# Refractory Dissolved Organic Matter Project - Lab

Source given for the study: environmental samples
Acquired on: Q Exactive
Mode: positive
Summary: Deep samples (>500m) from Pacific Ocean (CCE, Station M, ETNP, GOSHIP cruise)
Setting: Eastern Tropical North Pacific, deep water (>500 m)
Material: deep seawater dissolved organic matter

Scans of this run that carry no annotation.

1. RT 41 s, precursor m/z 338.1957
274.1043:1 278.0988:1 278.1391:1 292.0800:1 292.1205:1 302.1028:1 306.0916:1 306.1550:1 320.0774:1 320.1150:2 320.1531:1 320.1856:1 321.1116:1 338.1969:100

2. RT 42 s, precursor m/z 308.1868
276.1453:1 290.0980:1 308.1858:100

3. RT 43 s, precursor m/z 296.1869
264.1060:1 278.1000:1 278.1200:2 278.1743:1 296.1852:100

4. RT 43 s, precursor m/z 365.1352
81.0013:15 260.0910:24 302.1026:50 306.1392:23 320.0771:20 320.1112:64 320.1512:37 321.1125:16 331.0864:17 334.0944:29 334.1326:15 334.1674:33 348.0713:36 348.1102:100 348.1438:86 348.1809:37 349.0999:18 349.1393:15

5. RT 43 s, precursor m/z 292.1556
123.1537:1 126.0905:1 130.0856:1 176.1053:1 232.0980:1 248.1645:1 250.1891:1 260.1289:1 274.1066:1 274.1281:1 274.1481:1 292.1551:100

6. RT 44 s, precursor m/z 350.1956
290.1035:1 304.0859:1 304.1242:2 305.1142:1 332.1180:4 332.1531:1 332.1855:1 333.1065:1 350.1975:100

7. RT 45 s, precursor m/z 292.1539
116.0702:1 124.9604:1 126.0906:1 130.0859:2 143.9391:1 188.9241:2 218.0810:1 232.0973:1 232.1422:1 242.1011:1 246.1127:1 248.1631:1 250.1879:2 254.2147:1 264.0882:1 264.1219:1 268.8886:1 292.1559:100

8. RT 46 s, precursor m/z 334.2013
69.0948:1 71.9956:1 220.9184:1 246.1142:1 288.0883:2 316.1232:3 316.1554:3 320.9880:1 334.2022:100

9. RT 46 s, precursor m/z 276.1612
52.9367:1 61.0805:1 74.9709:1 93.9390:1 117.0105:1 119.0853:1 134.8785:1 143.9153:1 184.9164:1 199.7793:1 199.9504:1 215.2527:1 216.1036:1 217.9109:1 258.0753:1 258.1855:1 269.2271:1 276.1595:100

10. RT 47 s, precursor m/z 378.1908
52.9438:2 79.9250:3 81.1096:2 94.9177:2 158.9706:3 163.9814:3 170.9067:3 240.1868:2 245.2768:3 252.2353:3 258.9942:3 330.2436:3 332.1163:6 333.1445:3 360.0717:7 360.1172:8 360.1855:3 378.1927:100

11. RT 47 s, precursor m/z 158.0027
97.0072:20 106.9915:17 125.0022:100 130.0078:3 143.0129:2 148.0182:6 158.0026:8

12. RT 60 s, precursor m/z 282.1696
96.9205:1 152.0703:1 171.1716:1 194.0818:1 208.0605:1 218.0813:1 220.0947:1 222.0770:1 222.1497:1 236.0917:2 236.1288:1 237.1241:1 254.1194:1 264.0493:1 264.0837:3 264.1186:2 264.1611:1 282.1714:100

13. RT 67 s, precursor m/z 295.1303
80.0437:11 128.0696:21 147.8693:11 158.9544:11 188.1711:14 192.1003:14 211.0249:12 234.1120:21 236.0913:19 250.0686:25 250.1054:56 251.1012:25 252.0772:13 268.1165:20 278.0992:100 278.1405:37 279.0981:33 279.1331:19

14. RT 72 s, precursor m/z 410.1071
304.1203:19 333.1073:29 347.0843:24 347.1237:45 348.1094:23 349.1024:30 349.1422:23 351.1184:21 361.1044:39 365.0981:38 365.1340:60 366.1208:28 375.1167:59 379.1151:20 393.0905:48 393.1289:100 393.1696:30 394.1151:26

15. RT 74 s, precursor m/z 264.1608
116.0510:1 202.0860:1 218.0792:1 218.1175:1 219.1113:1 220.1326:1 232.0958:1 232.1168:1 236.0910:1 246.0758:1 246.1106:2 246.1473:1 247.1067:1 264.1585:100

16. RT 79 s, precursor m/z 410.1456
331.1266:18 333.1087:26 337.1023:16 347.0845:21 347.1192:49 348.1099:16 349.1397:19 351.1186:26 361.1054:16 365.0974:22 365.1345:63 366.1206:16 375.1175:41 379.1144:36 393.0899:30 393.1292:100 393.1675:27 394.1159:19

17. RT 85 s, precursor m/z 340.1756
191.9711:11 225.0902:15 253.0814:14 263.1036:22 277.1173:18 281.1143:26 295.0956:34 295.1308:49 295.1711:13 296.1142:29 305.1139:25 306.0990:18 309.1089:21 313.1131:19 323.0897:33 323.1251:100 323.1649:31 324.1060:39

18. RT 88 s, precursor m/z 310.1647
247.1096:11 248.0934:14 249.1243:14 250.1085:14 251.1034:21 265.1189:48 266.0998:27 267.1345:20 269.1143:13 275.1062:11 276.0868:11 279.0968:24 283.0984:11 293.0807:10 293.1145:100 293.1511:21 294.0989:36 294.1348:12

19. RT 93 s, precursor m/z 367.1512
275.1008:4 277.1173:4 293.1111:4 303.0982:5 303.1305:5 304.1178:3 305.1130:3 307.0906:5 307.1279:5 321.1069:14 321.1432:6 331.0900:6 331.1259:3 335.1231:5 349.1056:22 349.1361:22 350.1234:5 367.1503:100

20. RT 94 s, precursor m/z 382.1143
276.0840:16 301.1105:17 305.1117:15 319.0897:24 319.1284:39 320.1111:18 321.1093:14 323.1241:26 333.1068:18 337.1024:45 337.1393:50 347.0847:22 347.1245:36 348.1069:14 351.1180:28 365.0964:51 365.1344:100 366.1246:16

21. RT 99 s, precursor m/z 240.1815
63.9114:28 65.9039:27 67.8835:26 89.0593:28 104.0010:26 121.9357:28 133.0861:50 154.1460:29 180.0657:61 180.1016:31 194.0823:65 194.1167:31 195.1226:89 208.0598:35 212.0706:47 222.0756:100 222.1129:68 222.1498:89

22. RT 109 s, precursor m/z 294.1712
139.1215:1 204.1003:1 206.0799:1 220.0953:1 230.0795:1 232.0949:1 234.0737:1 244.1167:1 248.0878:2 248.1272:1 249.1224:1 258.1111:1 262.1068:1 266.1007:1 276.0829:3 276.1215:3 277.1169:2 294.1692:100

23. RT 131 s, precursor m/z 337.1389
263.1045:2 273.1213:1 274.1074:1 275.1388:1 277.1195:3 291.0988:3 291.1345:6 292.1156:2 293.1479:2 301.1190:3 305.1143:5 305.1506:1 309.1109:1 319.0941:5 319.1299:15 319.1668:3 320.1104:4 337.1411:100

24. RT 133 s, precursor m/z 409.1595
307.1279:8 331.1285:7 335.1241:13 345.1078:9 345.1410:7 346.1267:6 349.1034:10 349.1405:8 359.1208:6 363.1180:14 363.1559:9 373.0992:7 373.1363:8 377.0970:7 377.1363:13 391.1087:19 391.1509:34 409.1582:100

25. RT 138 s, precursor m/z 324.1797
235.1425:10 251.1032:8 261.1225:8 262.1060:14 263.1382:8 265.1184:19 275.1004:8 279.0986:11 279.1341:52 280.1174:18 289.1195:13 290.1022:10 293.1138:28 307.0950:11 307.1284:80 307.1651:9 308.1117:23 324.1812:100

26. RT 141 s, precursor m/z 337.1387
263.1047:2 273.1249:1 274.1064:2 275.1393:2 277.1192:4 291.0992:3 291.1352:7 292.1142:2 293.1513:2 301.1190:2 305.1148:6 309.1118:1 309.1470:1 319.0947:5 319.1305:15 319.1671:3 320.1110:4 337.1417:100

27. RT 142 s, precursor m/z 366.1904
289.1190:6 293.1131:10 303.1338:10 305.1506:9 307.0934:8 307.1303:15 317.1120:8 321.1093:17 321.1455:14 322.1306:8 331.1294:11 335.0884:8 335.1264:23 349.1039:25 349.1412:53 349.1782:8 350.1197:7 366.1934:100

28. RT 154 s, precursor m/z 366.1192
289.1175:14 293.1134:14 303.1338:14 305.1508:12 307.0939:14 307.1294:24 317.1137:14 321.1078:19 321.1454:37 322.1273:19 323.1620:15 331.1289:22 335.0881:14 335.1254:55 349.1027:32 349.1407:100 349.1774:18 350.1202:19

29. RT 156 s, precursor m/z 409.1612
317.1127:5 331.1301:7 335.1232:9 345.1017:6 345.1419:7 346.1250:6 349.1031:7 349.1415:12 359.1230:10 363.1203:11 363.1519:12 373.1406:10 377.0983:7 377.1369:20 391.1093:16 391.1525:31 392.1302:5 409.1624:100

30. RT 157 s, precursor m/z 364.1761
287.1039:3 291.0992:3 291.1367:4 303.1347:4 305.1121:10 305.1495:3 315.0971:3 319.1284:12 320.1104:3 321.1446:3 329.1109:3 333.1075:11 333.1449:10 337.1406:4 347.1232:26 347.1611:15 348.1080:4 364.1763:100

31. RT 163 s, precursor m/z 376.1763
253.1175:1 288.1234:1 298.1080:1 302.1046:2 312.1241:1 316.1237:4 330.0998:3 330.1390:4 331.1288:3 332.1603:2 344.1222:4 348.1500:3 358.0930:2 358.1327:8 358.1732:5 359.1246:3 359.1606:2 376.1767:100

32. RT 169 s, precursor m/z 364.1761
291.1356:3 303.1355:3 304.1191:3 305.1149:9 305.1524:4 315.0997:3 315.1359:6 319.1300:13 319.1671:5 320.1157:3 321.1466:3 333.1106:14 333.1472:14 337.1435:4 347.1252:20 347.1630:20 348.1107:3 364.1783:100

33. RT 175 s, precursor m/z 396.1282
305.1129:19 319.1279:32 323.1238:33 333.1438:22 334.1259:21 335.1623:18 337.1039:27 337.1400:36 347.1235:49 351.1176:20 351.1552:41 352.1375:20 361.1410:31 365.0984:23 365.1342:88 379.1116:33 379.1500:100 380.1320:28

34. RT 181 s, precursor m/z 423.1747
345.1075:4 349.1399:3 362.1262:3 363.1225:5 363.1535:5 377.1720:4 379.1890:3 390.1657:3 391.1124:4 391.1498:7 405.1236:6 405.1679:11 423.1705:100

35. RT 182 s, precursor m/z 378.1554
280.1901:4 290.1409:3 301.1198:5 317.1545:4 319.1320:8 329.1165:5 332.1543:3 333.1441:10 335.1613:3 346.1355:4 347.1255:13 347.1628:8 351.1588:3 360.1474:6 360.1848:6 361.1415:20 361.1791:11 378.1577:100

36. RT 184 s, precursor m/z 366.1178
289.1188:18 293.1149:22 304.1186:14 306.1361:14 307.1271:36 317.1151:22 321.1464:35 322.1305:13 323.1623:12 331.1300:12 335.1260:63 335.1621:27 348.1466:17 348.1830:12 349.1013:17 349.1416:100 349.1786:42 366.1180:14

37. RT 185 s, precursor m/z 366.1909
289.1178:2 293.1160:2 303.1349:1 304.1197:1 305.1596:2 307.1302:4 317.1111:2 321.1467:3 322.1284:1 331.1297:2 335.1255:7 335.1618:2 348.1480:2 348.1827:1 349.1411:11 349.1787:5 350.1251:2 366.1933:100

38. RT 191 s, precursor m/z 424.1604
293.1496:31 346.1292:30 347.1241:45 351.1206:31 362.1594:31 365.1359:39 375.1177:37 379.1519:31 379.1921:35 381.1161:34 389.1346:33 392.1440:46 393.1300:54 393.1683:65 406.1569:55 406.1920:40 407.1398:100 407.1862:95

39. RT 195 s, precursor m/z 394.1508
335.1265:31 363.1251:41 363.1498:43 377.1341:56 377.1728:85 394.1497:100

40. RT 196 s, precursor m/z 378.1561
82.0646:39 99.0420:35 150.1499:36 182.8448:38 221.8022:35 225.8302:34 263.0451:35 305.2726:34 318.1682:39 319.1698:43 332.1479:47 346.1679:78 347.1254:58 347.1614:95 360.1466:43 360.1821:89 361.1411:94 361.1784:100

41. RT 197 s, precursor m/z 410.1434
379.1499:100 393.1661:81

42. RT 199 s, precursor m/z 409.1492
50.0467:15 54.0125:15 103.1290:17 111.0354:16 127.1259:18 188.8627:18 240.1398:18 331.1263:37 335.1219:44 345.1440:32 349.1398:39 359.1242:18 360.7510:18 363.1540:43 373.1380:32 377.1332:84 391.1461:100 391.1871:47

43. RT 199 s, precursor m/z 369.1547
252.1224:45 278.1011:32 292.1168:56 296.1124:73 306.1334:31 307.1177:20 310.1288:46 320.0768:23 320.1123:52 324.1082:30 324.1438:40 334.1281:31 338.0847:22 338.1228:100 338.1599:21 352.1009:35 352.1387:94 352.1772:40

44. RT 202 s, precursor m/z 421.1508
50.0499:3 74.0943:3 102.0347:3 185.0245:3 251.2756:4 252.1882:3 329.1164:3 359.2041:3 362.1278:3 387.9218:3 389.1318:3 389.1743:3 390.1619:3 403.1898:8 404.2109:5 415.0358:3 421.1500:100

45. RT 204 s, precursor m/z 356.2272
117.0542:28 250.1072:16 264.0847:17 264.1234:15 278.1013:41 282.0942:18 292.1172:26 296.1116:32 306.0963:36 306.1320:13 310.1281:29 320.1127:24 320.1492:14 324.1067:58 324.1443:18 338.1223:76 338.1595:39 356.2237:100

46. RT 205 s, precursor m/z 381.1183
322.1286:12 336.1475:14 349.1415:20 350.1270:17 363.1581:27 364.1357:23 364.1814:16 381.1204:100

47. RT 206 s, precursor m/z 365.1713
305.1129:2 305.1491:2 333.1094:3 333.1445:5 347.1242:2 347.1609:6 365.1716:100

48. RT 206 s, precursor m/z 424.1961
106.9663:1 194.8466:2 205.8700:1 211.0500:1 270.2690:1 289.2559:1 333.1414:1 334.1273:1 337.1403:1 343.7770:1 361.7327:1 364.1024:2 379.1872:1 392.1393:3 393.1288:2 406.1473:3 406.1848:3 424.1923:100

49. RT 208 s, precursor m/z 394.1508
61.0509:19 62.0174:20 122.1624:22 196.0946:25 241.7758:22 276.7085:22 321.1093:37 335.1252:89 335.1610:36 345.1433:25 349.1745:35 362.0879:26 363.1176:63 363.1576:71 377.1329:73 377.1733:100

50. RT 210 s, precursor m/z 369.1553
248.1268:18 264.1225:21 278.1011:58 292.0767:20 292.1170:48 296.1102:22 302.1030:22 306.1324:27 310.1274:48 320.1122:51 324.1436:40 334.1283:34 334.1635:18 338.0863:26 338.1227:93 352.1016:19 352.1384:100 352.1761:48

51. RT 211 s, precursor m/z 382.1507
304.1187:53 322.1292:42 336.1446:55 350.1184:95 351.1574:45 364.1353:100 364.1750:56 365.1759:68

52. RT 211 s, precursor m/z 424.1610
59.0204:51 141.1037:41 149.0238:46 272.8991:50 294.6877:46 370.6892:47 378.1646:53 392.1768:85 393.1685:70 406.1860:100 406.2264:76 407.1856:68

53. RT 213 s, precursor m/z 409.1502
63.9966:3 92.0894:3 109.0376:3 149.9909:5 212.1708:3 216.9851:4 219.7604:3 263.0708:4 335.1234:4 349.1411:6 350.1304:5 371.8927:3 377.1366:7 377.1737:8 391.1506:5 391.1895:7 406.3916:4 409.1559:100

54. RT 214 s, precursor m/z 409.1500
391.1916:11 409.1560:100

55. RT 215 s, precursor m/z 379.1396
102.0114:21 113.0332:22 158.9327:20 159.8960:25 225.8963:23 229.9222:23 240.2077:21 251.0398:20 279.0173:19 319.1336:19 329.1138:25 333.1470:36 347.1246:38 347.1624:52 360.1802:43 361.1399:52 361.1770:100

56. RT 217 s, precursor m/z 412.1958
235.1118:36 321.1129:46 321.1491:69 335.1301:56 338.1591:36 349.1430:68 352.1758:52 353.1417:84 363.1225:55 368.1350:36 377.1358:47 380.1388:57 381.1384:86 381.1721:72 385.1395:81 394.1508:54 395.1538:77 395.1867:100

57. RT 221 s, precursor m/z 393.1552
376.1407:100

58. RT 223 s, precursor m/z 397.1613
52.8988:21 174.8344:28 184.8762:24 197.8378:21 318.1402:27 319.1326:56 323.1266:40 333.1474:47 336.1476:39 337.1451:87 346.1322:27 347.1260:28 351.1585:68 364.1387:40 365.1360:93 379.1535:85 379.1902:100 394.1970:22

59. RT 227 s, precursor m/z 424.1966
57.9727:37 66.9152:36 69.9898:32 71.8988:44 76.9701:36 89.9376:37 90.0803:37 101.0903:39 145.1487:42 164.8061:42 166.1804:39 255.2162:41 303.7860:39 327.2390:100 364.0620:39

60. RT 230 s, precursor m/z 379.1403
301.1157:27 305.1131:42 319.1288:75 329.1136:26 333.1434:49 347.1244:100 347.1623:77 351.1567:25 361.1450:83 361.1776:85

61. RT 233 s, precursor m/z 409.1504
331.1276:6 335.1257:6 349.1394:12 359.1246:7 363.1581:7 377.1351:19 377.1725:8 391.1508:15 391.1914:10 409.1560:100

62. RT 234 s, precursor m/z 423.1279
54.0385:5 56.9229:4 63.9509:4 71.0963:4 73.0213:5 99.1107:5 105.0551:6 108.0183:5 289.8244:5 311.6877:6 356.7614:5 407.7595:6 423.1222:100

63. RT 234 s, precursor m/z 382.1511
179.0676:8 276.1222:9 304.1175:14 308.1122:12 318.1309:8 322.1281:23 322.1650:10 332.1122:10 336.1422:22 336.1797:10 350.1210:29 350.1670:10 364.0994:8 364.1381:34 364.1781:20 364.2116:13 365.1725:14 382.1470:100

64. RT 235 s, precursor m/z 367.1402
307.1319:68 335.1272:100 335.1639:86 349.1422:81 349.1797:66

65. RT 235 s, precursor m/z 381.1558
349.1411:100 363.1559:93

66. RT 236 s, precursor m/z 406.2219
310.1094:1 328.1219:1 328.1920:1 332.1166:1 342.1353:1 346.1304:2 346.2039:1 356.1169:1 360.1495:1 361.1402:1 370.2022:1 374.1237:2 374.1602:2 378.1594:1 388.1387:3 388.1789:2 388.2173:2 406.2231:100

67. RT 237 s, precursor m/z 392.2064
374.1687:4 374.1963:4 392.2063:100

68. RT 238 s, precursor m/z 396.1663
291.1323:26 292.1198:9 305.1189:11 309.1478:10 319.1302:14 320.1121:10 323.1266:22 323.1638:13 333.1435:92 337.1411:21 337.1783:12 347.1244:12 351.1549:100 352.1384:11 365.1365:28 365.1748:23 379.1572:28 379.1942:24

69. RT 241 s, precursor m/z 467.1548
67.0379:4 75.9370:4 76.9881:4 83.9064:4 106.0029:4 114.0836:4 152.8160:4 159.8719:4 246.2268:4 279.0345:4 320.3315:4 332.9343:4 342.0475:4 407.0609:4 407.1935:5 434.1464:4 449.1892:5 467.1484:100

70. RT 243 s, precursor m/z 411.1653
92.8944:9 103.9393:10 106.0843:9 118.9913:9 124.9966:11 206.2101:9 364.2112:17 365.2125:10 379.1468:23 390.4051:10 393.2093:16 394.4781:10 411.1620:100

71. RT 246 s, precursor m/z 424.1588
60.0824:67 65.8828:76 68.9735:100 84.0766:68 115.8754:68 125.8751:70 125.8896:68 148.9045:73 205.2061:74 213.8583:85 218.8347:80 218.8885:71 219.0182:74 232.2092:75 299.1149:68 326.0999:63 332.6627:75 397.1733:69

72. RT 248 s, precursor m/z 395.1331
108.0711:20 152.9691:17 259.7208:17 293.1124:30 321.1088:27 321.1430:19 331.1296:17 335.1237:66 335.1623:21 345.1094:23 351.1960:19 363.1203:42 363.1573:100 363.1951:19 377.1288:47 377.1703:68 377.2098:22 388.9372:18

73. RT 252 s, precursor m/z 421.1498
361.1399:7 389.1342:7 389.1744:8 403.1447:9 421.1539:100

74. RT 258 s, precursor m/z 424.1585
63.9893:12 76.0494:14 95.0147:13 98.8853:13 147.0692:15 147.1505:14 149.9934:16 247.1031:15 264.1840:14 361.1789:16 382.1780:17 406.4156:14 424.1632:100
